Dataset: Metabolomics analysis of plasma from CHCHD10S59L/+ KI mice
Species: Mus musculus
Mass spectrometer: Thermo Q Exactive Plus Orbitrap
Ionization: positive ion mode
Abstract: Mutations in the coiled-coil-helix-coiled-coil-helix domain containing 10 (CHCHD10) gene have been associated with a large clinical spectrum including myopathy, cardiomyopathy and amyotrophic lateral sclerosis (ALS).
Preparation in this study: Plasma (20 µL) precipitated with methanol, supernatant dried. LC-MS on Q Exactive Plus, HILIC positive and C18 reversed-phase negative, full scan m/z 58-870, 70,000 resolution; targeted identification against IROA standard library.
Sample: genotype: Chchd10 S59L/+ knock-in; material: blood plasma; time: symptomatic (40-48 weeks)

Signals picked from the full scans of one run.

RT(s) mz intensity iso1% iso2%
77 328.285 9.7e5 - -
77 607.507 8.5e5 - -
77 252.233 6.4e5 - -
77 269.175 6.3e5 - -
77 366.286 6.2e5 - -
77 249.149 6.1e5 - -
77 83.050 5.9e5 - -
77 352.286 5.8e5 - -
77 404.302 5.4e5 - -
77 127.013 5.0e5 - -
77 319.227 4.4e5 - -
77 456.224 4.4e5 - -
77 354.301 1.6e6 - -
77 307.239 1.5e6 - -
77 235.206 1.0e6 - -
77 421.226 9.0e5 - -
77 483.380 8.6e5 - -
77 350.189 7.5e5 - -
77 290.161 7.2e5 - -
77 324.254 6.8e5 - -
77 231.211 6.3e5 - -
77 325.221 5.9e5 - -
77 344.336 5.9e5 - -
77 478.198 3.9e5 - -
78 291.217 1.7e6 - -
78 284.223 1.7e6 - -
78 258.207 1.2e6 - -
78 268.191 1.1e6 - -
78 272.223 8.3e5 - -
78 354.265 8.2e5 - -
78 172.170 7.3e5 - -
78 211.070 7.3e5 - -
78 329.187 6.3e5 - -
78 253.144 6.1e5 - -
78 308.243 6.1e5 - -
78 207.175 6.0e5 - -
78 295.203 5.0e5 - -
78 280.228 1.8e6 - -
78 144.982 1.4e6 - -
78 251.139 1.3e6 - -
78 537.427 1.0e6 - -
78 219.175 1.0e6 - -
78 236.202 9.9e5 - -
78 285.124 9.5e5 - -
78 283.202 9.0e5 - -
78 146.981 8.1e5 - -
78 440.229 7.1e5 - -
78 224.092 6.8e5 - -
78 480.279 6.6e5 - -
78 623.501 5.9e5 - -
78 355.212 5.8e5 - -
78 155.126 5.6e5 - -
78 222.186 4.9e5 - -
78 172.153 4.4e5 - -
78 101.060 4.3e5 - -
78 511.412 1.5e6 - -
78 274.181 1.2e6 - -
78 169.086 1.0e6 - -
78 344.244 1.0e6 - -
78 263.201 6.4e5 - -
78 324.135 6.3e5 - -
78 539.443 6.2e5 - -
78 498.290 6.1e5 - -
78 274.217 5.8e5 - -
78 221.154 4.8e5 - -
78 149.024 4.2e5 - -
78 452.396 2.0e6 - -
78 223.170 1.7e6 - -
78 210.186 1.6e6 - -
78 207.123 1.5e6 - -
78 421.380 1.5e6 38 -
78 359.328 1.3e6 - -
78 423.396 7.0e5 - -
78 139.988 6.8e5 - -
78 353.281 5.8e5 - -
78 322.239 5.5e5 - -
78 350.232 4.5e5 - -
78 235.133 4.5e5 - -
78 133.065 3.8e5 - -
79 196.170 2.0e6 - -
79 242.176 1.6e6 - -
79 347.223 1.6e6 - -
79 390.222 1.1e6 - -
79 381.349 9.0e5 - -
79 336.252 7.7e5 - -
79 290.176 7.0e5 - -
79 302.176 5.2e5 - -
79 338.234 4.4e5 - -
79 280.192 4.3e5 - -
79 286.202 3.9e5 - -
79 371.186 3.6e5 - -
79 259.206 1.9e6 - -
79 203.140 1.7e6 - -
79 197.154 1.5e6 - -
79 690.554 9.7e5 - -
79 375.184 7.3e5 - -
79 342.229 6.8e5 - -
79 282.207 6.7e5 - -
79 309.218 6.7e5 - -
79 443.336 5.6e5 - -
79 225.113 3.7e5 - -
79 221.118 3.6e5 - -
79 451.392 1.3e6 - -
79 159.117 1.1e6 - -
79 280.092 8.4e5 - -
79 178.100 8.3e5 - -
79 279.171 8.3e5 - -
79 229.144 7.7e5 - -
79 223.989 6.7e5 - -
79 248.165 5.3e5 - -
79 466.411 4.7e5 - -
79 194.154 4.7e5 - -
79 252.196 4.6e5 - -
79 81.034 3.8e5 - -
79 157.102 3.5e5 - -
79 288.197 3.4e5 - -
80 334.236 1.5e6 - -
80 315.135 1.5e6 - -
80 208.170 1.4e6 - -
80 265.065 1.2e6 - -
80 266.212 1.0e6 - -
80 254.176 9.8e5 - -
80 185.165 8.9e5 - -
80 340.213 5.8e5 - -
80 298.166 5.5e5 - -
80 377.163 5.4e5 - -
80 278.212 5.3e5 - -
80 264.160 5.2e5 - -
80 310.202 5.0e5 - -
80 229.065 4.8e5 - -
80 267.196 4.3e5 - -
80 215.165 4.1e5 - -
80 249.186 4.0e5 - -
80 306.207 2.1e6 19 -
80 214.156 1.9e6 - -
80 137.133 1.5e6 - -
80 421.354 1.2e6 - -
80 201.149 1.1e6 - -
80 166.087 8.9e5 - -
80 407.338 7.8e5 - -
80 224.165 7.3e5 - -
80 184.986 6.8e5 - -
80 238.181 6.4e5 - -
80 130.123 6.1e5 - -
80 266.175 6.1e5 - -
80 223.133 5.8e5 - -
80 552.485 5.8e5 - -
80 99.081 5.7e5 - -
80 700.575 5.7e5 - -
80 403.177 4.9e5 - -
80 509.396 4.3e5 - -
80 301.155 4.0e5 - -
80 540.235 3.8e5 - -
80 238.081 3.5e5 - -
80 499.375 2.1e6 31 -
80 357.174 1.8e6 - -
80 233.075 1.8e6 - -
80 201.106 1.6e6 - -
80 453.407 1.5e6 30 -
80 145.076 1.4e6 - -
80 230.176 1.3e6 - -
80 305.187 1.2e6 - -
80 312.218 1.2e6 - -
80 236.084 1.1e6 - -
80 177.047 8.5e5 - -
80 503.341 5.1e5 - -
80 174.076 5.0e5 - -
80 201.161 4.8e5 - -
80 507.330 4.6e5 - -
80 263.129 4.1e5 - -
80 490.818 3.6e5 - -
80 225.050 3.2e5 - -
80 138.128 2.2e6 - -
80 256.191 1.9e6 - -
80 231.106 1.5e6 - -
80 223.053 1.3e6 - -
80 321.218 8.5e5 - -
80 141.959 6.9e5 - -
80 173.096 6.4e5 - -
80 252.160 5.0e5 - -
80 176.107 4.9e5 - -
80 188.071 4.2e5 - -
80 136.076 3.8e5 - -
80 115.076 3.7e5 - -
80 166.159 3.6e5 - -
81 324.218 2.0e6 - -
81 183.150 1.7e6 - -
81 214.144 1.4e6 - -
81 182.986 1.3e6 - -
81 240.160 7.2e5 - -
81 222.149 6.7e5 - -
81 281.187 5.7e5 - -
81 256.155 5.6e5 - -
81 197.118 4.6e5 - -
81 125.060 3.8e5 - -
81 151.112 2.2e6 - -
81 209.118 1.8e6 - -
81 353.317 1.6e6 27 -
81 203.128 1.3e6 - -
81 187.133 1.1e6 - -
81 74.097 9.5e5 - -
81 179.107 8.9e5 - -
81 250.142 7.9e5 - -
81 164.144 6.9e5 - -
81 603.475 5.7e5 - -
81 205.042 5.6e5 - -
81 461.373 5.6e5 - -
81 339.102 5.2e5 - -
81 166.123 5.1e5 - -
81 309.091 4.7e5 - -
81 277.192 4.7e5 - -
81 280.155 4.5e5 - -
81 192.139 4.5e5 - -
81 524.453 4.4e5 - -
81 191.107 1.7e6 - -
81 177.128 1.6e6 - -
81 180.139 1.3e6 - -
81 185.118 9.5e5 - -
81 586.378 9.4e5 49 -
81 435.359 8.2e5 - -
81 271.202 6.8e5 - -
81 242.139 6.2e5 - -
81 241.144 4.5e5 - -
81 251.201 4.5e5 - -
81 309.182 4.5e5 - -
81 345.182 4.0e5 - -
81 169.134 1.9e6 - -
81 467.386 1.2e6 - -
81 237.124 9.3e5 - -
81 217.192 9.1e5 - -
81 85.029 6.6e5 - -
82 85.066 2.0e6 - -
82 496.422 1.6e6 - -
82 224.186 1.1e6 - -
82 151.097 1.0e6 - -
82 301.119 7.5e5 - -
82 227.128 6.2e5 - -
82 447.359 5.2e5 - -
82 234.148 4.5e5 - -
82 250.181 3.8e5 - -
82 167.107 1.5e6 - -
82 455.386 1.3e6 - -
82 465.370 9.8e5 - -
82 409.344 8.6e5 - -
82 423.359 6.1e5 - -
82 216.196 2.1e6 - -
82 576.761 7.9e5 - -
82 227.148 7.0e5 - -
82 73.066 6.2e5 - -
82 299.270 5.4e5 - -
82 106.066 5.2e5 - -
82 558.347 1.8e6 41 -
82 395.292 1.6e6 - -
82 330.247 1.6e6 - -
82 544.295 1.6e6 52 -
82 804.589 1.3e6 - -
82 710.518 1.1e6 - -
82 65.039 1.0e6 - -
82 797.581 9.9e5 126 -
82 481.365 9.9e5 - -
82 644.476 9.9e5 - -
82 281.096 9.7e5 - -
82 540.448 9.7e5 - -
82 572.089 9.0e5 - -
82 702.520 8.6e5 80 -
82 581.433 7.6e5 - -
82 826.602 7.5e5 - -
82 59.037 6.4e5 - -
82 557.079 6.2e5 164 -
82 361.140 5.9e5 - -
82 185.129 5.5e5 - -
82 411.359 5.4e5 - -
82 423.169 5.2e5 - -
82 629.795 5.2e5 - -
82 83.050 5.1e5 - -
82 177.091 5.0e5 - -
83 615.457 1.9e6 - -
83 453.370 1.8e6 47 -
83 590.428 1.8e6 - -
83 397.308 1.7e6 - -
83 688.506 1.7e6 54 -
83 377.200 1.3e6 - -
83 724.535 1.2e6 42 -
83 634.454 1.2e6 - -
83 80.050 1.1e6 - -
83 600.469 1.0e6 - -
83 673.499 8.6e5 - -
83 659.985 7.6e5 90 -
83 379.297 7.3e5 - -
83 212.129 7.2e5 - -
83 812.097 7.0e5 - -
83 451.354 6.9e5 - -
83 103.055 6.5e5 - -
83 610.784 6.4e5 93 -
83 106.074 5.8e5 - -
83 467.349 5.6e5 - -
83 659.484 2.1e6 33 -
83 409.190 2.0e6 27 35
83 570.459 1.8e6 34 -
83 591.434 1.7e6 - -
83 544.331 1.7e6 - -
83 115.055 1.7e6 - -
83 695.513 1.5e6 67 -
83 330.264 1.5e6 - -
83 630.464 1.4e6 - -
83 113.097 1.3e6 - -
83 739.539 1.3e6 100 -
83 547.294 1.2e6 - -
83 439.354 1.2e6 - -
83 637.972 1.2e6 - -
83 753.555 1.1e6 105 -
83 790.573 1.1e6 76 -
83 584.475 1.0e6 - -
83 591.101 8.6e5 - -
83 479.349 8.5e5 - -
83 140.107 7.4e5 - -
83 595.773 7.2e5 - -
83 428.162 6.8e5 - -
83 625.458 6.8e5 - -
83 463.354 6.3e5 - -
83 442.339 6.2e5 - -
83 263.221 5.6e5 - -
83 283.075 5.3e5 - -
83 251.186 1.9e6 - -
83 100.113 1.7e6 - -
83 718.028 1.6e6 - -
83 775.570 1.6e6 70 -
83 245.191 1.4e6 - -
83 322.250 1.4e6 - -
83 189.113 1.4e6 - -
83 768.560 1.4e6 98 -
83 171.115 1.2e6 - -
83 556.443 1.2e6 - -
83 547.405 1.2e6 - -
83 367.271 9.6e5 - -
83 561.751 9.3e5 88 -
83 571.754 8.0e5 - -
83 132.081 8.0e5 - -
83 681.497 7.7e5 120 -
83 322.239 7.2e5 - -
83 335.270 6.6e5 - -
83 532.294 6.2e5 - -
83 227.180 5.7e5 - -
83 82.074 5.7e5 - -
83 395.211 4.8e5 - -
84 255.175 2.1e6 - -
84 307.239 1.9e6 - -
84 264.233 1.6e6 - -
84 666.491 1.4e6 - -
84 601.440 1.3e6 - -
84 761.552 1.2e6 - -
84 608.449 1.2e6 42 -
84 782.577 1.1e6 96 -
84 614.485 1.1e6 - -
84 329.244 1.1e6 - -
84 337.249 1.0e6 - -
84 586.433 1.0e6 - -
84 285.255 1.0e6 - -
84 711.020 9.7e5 - -
84 161.096 8.3e5 - -
84 644.980 8.2e5 - -
84 600.445 7.9e5 - -
84 110.097 7.3e5 - -
84 403.294 7.2e5 - -
84 361.248 6.9e5 - -
84 243.207 6.4e5 - -
84 379.260 6.3e5 - -
84 324.266 6.3e5 - -
84 572.421 6.0e5 - -
84 426.322 5.9e5 - -
84 408.323 5.8e5 - -
84 689.507 5.8e5 - -
84 178.123 5.7e5 - -
84 305.223 5.6e5 - -
84 255.207 5.3e5 - -
84 827.606 5.0e5 - -
84 746.547 1.6e6 93 -
84 383.291 1.3e6 - -
84 244.155 1.1e6 - -
84 175.112 1.1e6 - -
84 725.035 9.8e5 - -
84 375.263 9.6e5 - -
84 805.090 9.5e5 - -
84 596.108 9.5e5 - -
84 658.512 8.0e5 - -
84 431.170 7.1e5 - -
84 506.396 6.3e5 - -
84 429.169 6.1e5 - -
84 237.164 6.0e5 - -
84 189.128 5.7e5 - -
84 678.481 5.6e5 - -
84 385.271 5.1e5 - -
84 568.291 5.1e5 - -
84 177.047 1.8e6 - -
84 163.031 1.8e6 - -
84 637.471 1.5e6 - -
84 278.212 8.9e5 - -
84 192.139 5.2e5 - -
84 449.212 5.1e5 - -
84 248.201 1.7e6 - -
